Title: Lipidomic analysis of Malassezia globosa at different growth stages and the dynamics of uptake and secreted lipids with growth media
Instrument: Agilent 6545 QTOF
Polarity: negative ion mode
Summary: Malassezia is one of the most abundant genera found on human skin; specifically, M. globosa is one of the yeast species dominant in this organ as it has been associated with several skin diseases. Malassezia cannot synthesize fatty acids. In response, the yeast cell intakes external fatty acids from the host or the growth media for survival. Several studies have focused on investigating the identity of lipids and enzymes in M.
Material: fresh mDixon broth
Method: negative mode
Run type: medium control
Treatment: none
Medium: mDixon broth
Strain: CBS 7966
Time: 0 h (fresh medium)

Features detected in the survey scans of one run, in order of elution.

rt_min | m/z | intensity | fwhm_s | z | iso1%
29.01 | 174.956 | 1.5e3 | 3 | - | -
29.02 | 284.269 | 1.4e3 | 9 | - | -
29.03 | 174.828 | 1.4e3 | 7 | - | -
29.05 | 181.010 | 1.2e3 | 2 | - | -
29.09 | 151.021 | 1.4e3 | 3 | - | -
29.10 | 176.020 | 1.6e3 | 3 | - | -
29.10 | 146.962 | 1.1e3 | 10 | - | -
29.11 | 134.877 | 1.1e3 | 12 | - | -
29.13 | 119.025 | 1.2e3 | 5 | - | -
29.15 | 255.234 | 1.1e3 | 3 | - | -
29.21 | 155.875 | 1.5e3 | 3 | - | -
29.22 | 116.025 | 1.5e3 | 3 | - | -
29.23 | 206.013 | 1.2e3 | 2 | - | -
29.23 | 138.860 | 1.1e3 | 3 | - | -
29.26 | 104.997 | 1.7e3 | 5 | - | -
29.29 | 165.905 | 1.0e3 | 3 | - | -
29.30 | 107.025 | 1.9e3 | 9 | - | -
29.30 | 106.041 | 1.1e3 | 3 | - | -
29.32 | 220.028 | 1.4e3 | 4 | - | -
29.32 | 219.031 | 1.4e3 | 3 | - | -
29.32 | 1057.866 | 1.1e3 | 5 | - | -
29.33 | 132.879 | 1.1e3 | 13 | - | -
29.34 | 223.021 | 1.4e3 | 9 | - | -
29.35 | 232.763 | 1.1e3 | 8 | - | -
29.38 | 152.019 | 1.7e3 | 4 | - | -
29.40 | 339.329 | 1.1e3 | 6 | - | -
29.41 | 155.874 | 1.5e3 | 3 | - | -
29.41 | 311.170 | 1.4e3 | 4 | - | -
29.47 | 146.962 | 1.3e3 | 3 | - | -
29.49 | 119.025 | 1.1e3 | 3 | - | -
29.53 | 134.877 | 1.2e3 | 13 | - | -
29.58 | 284.269 | 1.6e3 | 5 | - | -
29.59 | 207.009 | 1.4e3 | 6 | - | -
29.64 | 182.922 | 1.2e3 | 1 | - | -
29.65 | 206.013 | 1.3e3 | 2 | - | -
29.67 | 107.025 | 1.4e3 | 6 | - | -
29.67 | 104.998 | 1.9e3 | 1 | - | -
29.71 | 204.017 | 1.5e3 | 3 | - | -
29.72 | 223.021 | 1.1e3 | 9 | - | -
29.74 | 161.005 | 1.3e3 | 5 | - | -
